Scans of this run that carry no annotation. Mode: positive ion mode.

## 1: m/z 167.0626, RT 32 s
mz: 120.080; 131.049; 121.085; 135.047; 143.004; 152.041; 123.047; 101.056; 132.017; 93.028; 109.020; 149.033; 107.084; 149.094
Intensity: 100; 15; 13; 7; 7; 6; 6; 6; 5; 5; 5; 5; 5; 5

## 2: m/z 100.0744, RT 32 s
mz: 100.073; 80.973
Intensity: 100; 13

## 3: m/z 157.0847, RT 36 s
mz: 157.085; 132.059; 141.072; 147.066; 85.026; 113.061; 124.998; 139.077; 140.039; 129.017; 98.971; 133.020; 141.093; 135.947
Intensity: 100; 9; 7; 7; 6; 6; 6; 6; 6; 6; 5; 5; 5; 5

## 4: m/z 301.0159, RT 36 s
mz: 221.060; 186.090; 223.054; 222.066; 301.015; 185.082; 173.130; 169.052; 187.098; 220.174; 203.051; 99.107; 128.107; 261.057
Intensity: 100; 44; 25; 19; 16; 9; 9; 9; 8; 8; 7; 7; 7; 7

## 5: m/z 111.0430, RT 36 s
mz: 111.043; 100.011; 96.007; 87.003; 106.017
Intensity: 100; 8; 7; 7; 6

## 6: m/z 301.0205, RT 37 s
mz: 221.059; 186.093; 301.022; 185.079; 221.017; 223.056; 222.064; 154.034; 204.034; 299.160; 203.020; 234.085; 157.077; 191.035
Intensity: 100; 28; 14; 13; 12; 11; 6; 6; 6; 6; 6; 5; 5; 5

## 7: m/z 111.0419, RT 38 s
mz: 111.043; 106.029; 88.996
Intensity: 100; 8; 6

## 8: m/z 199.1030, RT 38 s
mz: 181.088; 158.961; 153.095; 85.025; 181.052; 143.081; 187.027; 139.075; 187.045; 197.077; 141.059; 93.067; 135.077; 95.047
Intensity: 100; 96; 85; 84; 76; 75; 67; 62; 60; 60; 58; 56; 56; 55

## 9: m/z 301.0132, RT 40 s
mz: 221.059; 185.082; 186.088; 223.060; 222.061; 301.011; 187.088; 204.026; 205.089; 221.857; 131.058; 196.035; 196.094; 149.094
Intensity: 100; 27; 26; 16; 13; 11; 6; 5; 5; 5; 4; 4; 4; 4

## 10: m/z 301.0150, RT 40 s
mz: 221.060; 186.089; 301.013; 223.055; 185.081; 222.059; 187.090; 204.033; 151.082; 201.062; 242.115; 158.999; 215.060
Intensity: 100; 46; 26; 23; 19; 17; 7; 7; 6; 5; 5; 5; 5

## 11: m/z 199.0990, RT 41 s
mz: 163.074; 128.948; 91.053; 156.082; 137.029; 123.043; 141.093; 111.081; 114.053; 155.074; 99.044; 140.046; 121.064; 81.070
Intensity: 100; 83; 58; 57; 50; 48; 48; 45; 43; 43; 42; 42; 40; 38

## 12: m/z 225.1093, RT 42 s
mz: 225.108; 206.073; 183.955; 219.057; 161.065; 161.031; 175.025; 157.012; 178.093; 147.082; 171.032; 209.157; 154.943; 185.995
Intensity: 100; 9; 9; 9; 8; 7; 6; 6; 6; 5; 5; 5; 5; 5

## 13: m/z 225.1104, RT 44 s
mz: 225.107; 122.096; 219.877; 178.074; 143.016; 170.130; 155.041; 191.033; 209.046; 109.064; 118.064; 191.071; 123.080; 203.979
Intensity: 100; 12; 12; 9; 8; 8; 7; 7; 7; 7; 7; 7; 6; 6

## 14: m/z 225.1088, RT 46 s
mz: 225.111; 122.095; 171.797; 99.038; 200.989; 160.113; 178.085; 203.009; 138.056; 214.906; 146.088; 207.094; 139.988; 181.012
Intensity: 100; 11; 10; 9; 9; 8; 8; 8; 7; 7; 7; 7; 7; 7

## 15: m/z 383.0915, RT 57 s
mz: 383.094; 225.109; 183.101; 223.097; 230.062; 223.074; 316.006; 207.065; 185.036; 259.079; 149.058; 242.040; 334.070; 294.097
Intensity: 100; 95; 38; 17; 10; 10; 10; 10; 10; 9; 9; 9; 9; 8

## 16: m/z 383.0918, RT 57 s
mz: 383.097; 225.105; 183.101; 223.053; 206.117; 293.130; 219.022; 278.047; 284.054; 194.059; 230.911; 346.088; 201.112; 265.108
Intensity: 100; 34; 28; 11; 11; 9; 9; 9; 9; 9; 9; 8; 7; 7

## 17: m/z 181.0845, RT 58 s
mz: 181.084; 159.971; 171.089; 135.079; 162.055; 142.017; 125.104; 139.955; 165.090; 163.076; 141.956; 113.958; 138.968; 137.052
Intensity: 100; 21; 14; 10; 9; 7; 7; 6; 6; 5; 5; 4; 4; 3

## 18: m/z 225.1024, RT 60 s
mz: 209.082; 141.958; 196.071; 183.931; 187.095; 99.041; 205.036; 178.957; 159.969; 184.930; 207.135; 125.096; 137.057; 161.118
Intensity: 100; 82; 61; 45; 45; 39; 39; 38; 35; 35; 35; 32; 30; 30

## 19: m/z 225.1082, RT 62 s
mz: 225.111; 191.104; 145.942; 171.065; 191.041; 202.048; 207.104; 112.042; 155.000; 203.056; 195.038; 159.972; 208.164; 125.023
Intensity: 100; 9; 8; 7; 7; 7; 7; 7; 7; 7; 6; 6; 6; 5

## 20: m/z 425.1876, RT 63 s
mz: 181.085; 245.090; 225.107; 182.072; 268.128; 393.103; 206.081; 267.156; 268.165; 423.179; 329.068; 345.113; 183.101; 229.997
Intensity: 100; 75; 67; 52; 48; 47; 46; 42; 41; 41; 39; 39; 38; 37

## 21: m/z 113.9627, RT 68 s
mz: 113.962; 90.947; 100.943; 80.992; 107.011; 79.051; 91.945
Intensity: 100; 42; 19; 13; 13; 9; 6

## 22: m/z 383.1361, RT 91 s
mz: 383.131; 183.090; 223.095; 242.993; 373.182; 137.062; 272.106; 329.107; 365.088; 166.115; 207.098; 251.051; 225.106; 290.972
Intensity: 100; 21; 21; 11; 11; 9; 9; 9; 9; 8; 8; 8; 8; 8

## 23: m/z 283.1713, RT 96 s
mz: 89.057; 133.088; 129.052; 274.107; 163.109; 156.086; 264.127; 250.046; 155.997; 229.002; 168.011; 226.144; 169.085; 185.985
Intensity: 100; 72; 58; 57; 51; 46; 43; 38; 37; 35; 34; 34; 32; 32

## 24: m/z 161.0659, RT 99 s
mz: 161.065; 139.047; 126.044; 138.054; 133.016; 148.060; 122.042; 112.972; 113.964; 119.083; 137.980; 100.112; 101.084
Intensity: 100; 11; 10; 10; 9; 9; 7; 6; 6; 6; 6; 5; 5

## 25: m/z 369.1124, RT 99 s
mz: 369.114; 321.126; 233.071; 367.137; 147.065; 192.092; 367.172; 189.040; 238.096; 146.095; 149.058; 217.041; 354.193; 153.048
Intensity: 100; 34; 14; 14; 13; 12; 11; 10; 9; 8; 8; 7; 7; 7

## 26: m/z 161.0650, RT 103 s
mz: 161.065; 139.051; 126.040; 148.059; 133.847; 157.018; 97.064; 143.997; 143.068; 141.957; 158.978; 145.017; 152.057; 118.957
Intensity: 100; 21; 19; 14; 11; 9; 8; 8; 7; 6; 6; 5; 5; 5

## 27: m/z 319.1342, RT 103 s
mz: 319.137; 261.126; 263.095; 208.064; 99.077; 286.089; 317.154; 139.074; 191.030; 282.115; 311.693; 317.120; 159.056; 191.067
Intensity: 100; 16; 15; 12; 11; 11; 11; 10; 10; 9; 9; 9; 8; 8

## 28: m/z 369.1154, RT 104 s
mz: 369.119; 321.123; 367.164; 367.097; 163.031; 256.986; 137.058; 179.067; 260.053; 349.986; 83.083; 303.010; 367.201; 279.113
Intensity: 100; 36; 24; 23; 15; 14; 12; 11; 11; 10; 10; 10; 9; 9

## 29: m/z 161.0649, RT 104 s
mz: 161.065; 117.038; 116.970; 82.015; 140.050; 147.047; 119.092; 113.036; 134.178; 124.993; 126.943; 143.062
Intensity: 100; 12; 11; 10; 8; 8; 8; 8; 7; 6; 5; 4

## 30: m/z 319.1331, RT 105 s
mz: 303.141; 301.123; 252.076; 113.037; 115.037; 85.024; 281.105; 313.202; 219.098; 154.996; 277.227; 182.055; 233.078; 235.929
Intensity: 100; 92; 90; 74; 74; 71; 71; 68; 66; 63; 63; 61; 61; 61
